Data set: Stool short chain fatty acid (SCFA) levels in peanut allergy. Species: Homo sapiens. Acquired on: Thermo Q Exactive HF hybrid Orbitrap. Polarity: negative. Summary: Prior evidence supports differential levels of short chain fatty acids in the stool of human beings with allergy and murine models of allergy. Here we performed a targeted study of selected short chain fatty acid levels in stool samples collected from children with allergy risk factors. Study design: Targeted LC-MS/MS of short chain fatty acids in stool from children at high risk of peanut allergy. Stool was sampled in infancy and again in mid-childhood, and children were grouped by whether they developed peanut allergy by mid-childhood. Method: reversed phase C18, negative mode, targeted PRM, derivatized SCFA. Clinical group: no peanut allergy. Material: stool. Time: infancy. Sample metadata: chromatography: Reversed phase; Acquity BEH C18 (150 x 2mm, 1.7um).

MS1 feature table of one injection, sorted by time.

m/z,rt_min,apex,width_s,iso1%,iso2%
192.0410,9.78,1.6e4,4,-,-
356.1987,9.78,7.5e3,16,-,-
185.0814,9.78,4.8e3,34,-,-
170.8326,9.78,4.5e3,13,-,-
385.1404,9.79,3.7e3,6,-,-
306.0346,9.79,1.2e4,3,-,-
165.8937,9.80,4.4e3,6,-,-
351.9011,9.80,4.3e3,38,-,-
244.9478,9.80,4.2e3,17,-,-
174.9962,9.80,5.8e3,9,-,-
249.0300,9.80,3.9e3,8,-,-
336.0453,9.81,1.8e4,3,-,-
397.0786,9.81,7.4e3,26,-,-
254.9058,9.81,4.4e3,14,-,-
427.1112,9.82,7.7e3,28,-,-
356.8882,9.82,4.4e3,8,-,-
171.8311,9.82,6.0e3,3,-,-
481.3176,9.83,5.6e3,1,-,-
443.2576,9.83,5.3e3,2,-,-
179.8917,9.83,4.1e3,16,-,-
207.0507,9.83,3.9e3,13,-,-
248.8902,9.83,3.7e3,3,-,-
355.1120,9.83,1.5e4,31,-,-
475.2682,9.83,1.4e4,3,34,-
188.9326,9.83,5.9e3,31,-,-
161.9128,9.83,4.2e3,14,-,-
433.8370,9.83,4.0e3,4,-,-
261.9199,9.83,4.0e3,15,-,-
348.0452,9.84,7.3e3,2,-,-
388.1521,9.84,3.9e3,1,-,-
365.8894,9.85,4.8e3,9,-,-
184.8892,9.85,4.4e3,7,-,-
350.8587,9.85,4.3e3,42,-,-
309.8703,9.85,3.7e3,6,-,-
254.1763,9.85,4.9e3,2,-,-
434.1317,9.86,6.6e3,15,-,-
187.9339,9.86,5.1e3,44,-,-
174.0014,9.86,4.0e3,13,-,-
290.8990,9.86,3.9e3,5,-,-
445.8321,9.86,4.2e3,1,-,-
466.8743,9.87,3.9e3,5,-,-
183.9126,9.87,3.7e3,2,-,-
355.1225,9.87,3.9e3,5,-,-
437.0713,9.87,3.7e3,5,-,-
190.9468,9.88,7.5e3,16,-,-
307.8752,9.89,4.0e3,2,-,-
297.0621,9.89,7.6e3,2,-,-
325.0805,9.89,5.1e3,12,-,-
230.7662,9.89,4.3e3,2,-,-
268.8687,9.89,3.9e3,10,-,-
316.0941,9.90,5.9e3,3,-,-
370.9746,9.90,5.0e3,2,-,-
283.9471,9.90,4.9e3,24,-,-
372.0139,9.90,4.3e3,2,-,-
204.9365,9.90,4.0e3,6,-,-
338.0763,9.90,2.3e4,3,23,-
271.0862,9.90,1.1e4,3,-,-
157.8714,9.90,7.0e3,2,-,-
388.0248,9.90,5.0e3,3,-,-
320.8712,9.90,4.5e3,4,-,-
209.8335,9.90,4.5e3,30,-,-
159.8931,9.90,4.4e3,7,-,-
207.0508,9.90,4.2e3,11,-,-
277.9066,9.90,4.0e3,8,-,-
161.9128,9.90,3.8e3,2,-,-
489.1692,9.91,7.4e3,3,-,-
444.8916,9.91,5.9e3,31,-,-
150.9460,9.91,4.3e3,40,-,-
369.8612,9.91,3.7e3,2,-,-
482.9989,9.91,4.8e3,3,-,-
284.9249,9.91,4.2e3,20,-,-
225.9155,9.91,4.0e3,14,-,-
235.9901,9.92,8.3e3,4,-,-
297.2438,9.92,8.0e3,4,-,-
325.2881,9.92,5.7e3,10,-,-
453.1925,9.92,5.4e3,2,-,-
173.1177,9.92,4.5e3,13,-,-
199.0972,9.92,3.7e3,5,-,-
228.9601,9.92,3.7e3,8,-,-
255.8819,9.92,3.7e3,2,-,-
299.1603,9.92,1.4e4,17,-,-
196.8849,9.92,3.9e3,4,-,-
160.8919,9.92,5.1e3,15,-,-
423.0998,9.92,5.1e3,19,-,-
222.9155,9.92,4.3e3,19,-,-
466.8744,9.92,4.2e3,2,-,-
186.0014,9.92,4.1e3,11,-,-
321.9429,9.92,4.1e3,14,-,-
270.0085,9.92,3.9e3,1,-,-
289.8906,9.92,3.7e3,4,-,-
210.9833,9.93,4.2e3,34,-,-
437.8490,9.93,3.8e3,6,-,-
341.1432,9.93,8.8e3,5,-,-
395.1680,9.93,4.9e3,24,-,-
417.9254,9.93,4.2e3,2,-,-
196.9465,9.94,1.2e4,4,-,-
295.8820,9.94,4.0e3,8,-,-
410.8609,9.95,4.1e3,3,-,-
157.8716,9.95,9.2e3,3,-,-
325.0809,9.95,4.9e3,7,-,-
171.0268,9.95,4.4e3,19,-,-
248.8907,9.96,3.9e3,2,-,-
385.1404,9.96,3.7e3,4,-,-
337.8889,9.96,4.1e3,3,-,-
393.8499,9.96,3.8e3,2,-,-
322.8934,9.96,3.8e3,7,-,-
382.8618,9.96,3.7e3,2,-,-
171.8310,9.97,5.0e3,3,-,-
159.8931,9.97,4.2e3,13,-,-
234.9341,9.97,5.3e3,17,-,-
327.1275,9.97,4.3e3,4,-,-
196.9465,9.98,1.1e4,10,-,-
235.9901,9.98,8.1e3,8,-,-
297.2441,9.98,7.0e3,8,-,-
174.9964,9.98,5.6e3,11,-,-
325.2883,9.98,5.3e3,15,-,-
213.0150,9.98,4.4e3,3,-,-
240.9108,9.98,3.9e3,16,-,-
334.9116,9.98,4.7e3,8,-,-
187.8883,9.99,3.7e3,19,-,-
377.2733,9.99,4.3e3,9,-,-
183.9126,9.99,3.9e3,9,-,-
251.1264,10.01,1.3e4,3,-,-
235.8630,10.01,7.8e3,3,-,-
331.0800,10.01,7.6e3,3,-,-
226.9179,10.01,4.9e3,26,-,-
254.9058,10.01,4.2e3,8,-,-
336.1761,10.01,6.9e3,6,-,-
345.1557,10.01,5.9e3,5,-,-
214.8790,10.01,4.0e3,3,-,-
329.1760,10.02,1.8e4,3,21,-
345.1712,10.02,6.2e3,5,-,-
397.1637,10.02,4.6e3,2,-,-
157.8712,10.02,4.5e3,3,-,-
290.8989,10.02,4.3e3,9,-,-
188.8871,10.02,3.9e3,8,-,-
380.1600,10.02,4.6e3,14,-,-
175.9681,10.02,4.4e3,49,-,-
244.9478,10.02,4.1e3,13,-,-
249.0301,10.02,4.0e3,20,-,-
195.9243,10.02,3.8e3,9,-,-
375.1817,10.02,6.5e3,3,-,-
241.9136,10.02,4.8e3,12,-,-
192.9451,10.02,4.5e3,11,-,-
315.8336,10.02,4.3e3,10,-,-
230.9088,10.03,4.4e3,29,-,-
365.8893,10.03,4.0e3,3,-,-
273.9236,10.03,4.5e3,28,-,-
379.8213,10.04,4.3e3,32,-,-
431.1325,10.04,8.9e3,3,-,-
326.1516,10.05,8.1e3,6,-,-
157.8715,10.05,6.7e3,2,-,-
334.9116,10.05,5.1e3,5,-,-
345.8645,10.05,3.7e3,2,-,-
314.1516,10.06,8.6e3,4,-,-
227.1287,10.06,4.6e3,12,-,-
263.8896,10.06,4.0e3,12,-,-
385.1404,10.06,3.9e3,4,-,-
179.8917,10.06,4.2e3,36,-,-
363.8762,10.06,4.2e3,5,-,-
275.0313,10.06,4.0e3,2,-,-
437.8489,10.07,4.6e3,4,-,-
311.8522,10.07,4.4e3,13,-,-
342.8216,10.07,1.5e4,5,-,-
171.8313,10.07,5.6e3,3,-,-
325.0800,10.07,4.9e3,12,-,-
161.9128,10.07,3.9e3,16,-,-
338.8260,10.08,1.6e4,4,-,-
174.9142,10.08,5.3e3,19,-,-
297.0617,10.08,4.8e3,4,-,-
228.9940,10.08,4.3e3,34,-,-
208.9606,10.08,4.1e3,2,-,-
258.9363,10.08,4.0e3,9,-,-
356.1623,10.08,9.0e3,4,-,-
256.9392,10.08,6.7e3,10,-,-
198.9661,10.08,4.3e3,17,-,-
343.1224,10.09,5.2e3,8,-,-
186.9138,10.09,3.7e3,5,-,-
324.0896,10.09,1.3e4,5,-,-
423.1465,10.09,5.1e3,3,-,-
235.9901,10.10,8.0e3,8,-,-
215.9300,10.10,2.2e4,3,-,-
190.9483,10.10,1.6e4,11,-,-
217.9279,10.11,2.0e4,3,-,-
329.9233,10.11,1.2e4,3,-,-
331.9214,10.11,7.8e3,3,-,-
395.1514,10.11,6.7e3,10,-,-
288.9534,10.11,5.5e3,26,-,-
256.1020,10.11,5.3e3,4,-,-
184.8950,10.11,4.7e3,24,-,-
339.1275,10.11,4.0e3,3,-,-
294.9858,10.11,4.6e3,26,-,-
432.8657,10.11,4.3e3,18,-,-
165.0428,10.12,8.3e3,3,-,-
246.1640,10.12,4.3e3,24,-,-
419.1119,10.12,2.2e4,3,25,-
444.0779,10.12,2.0e4,3,20,-
330.0847,10.12,2.0e4,3,-,-
202.0199,10.12,1.4e4,3,-,-
368.1143,10.12,4.1e3,2,-,-
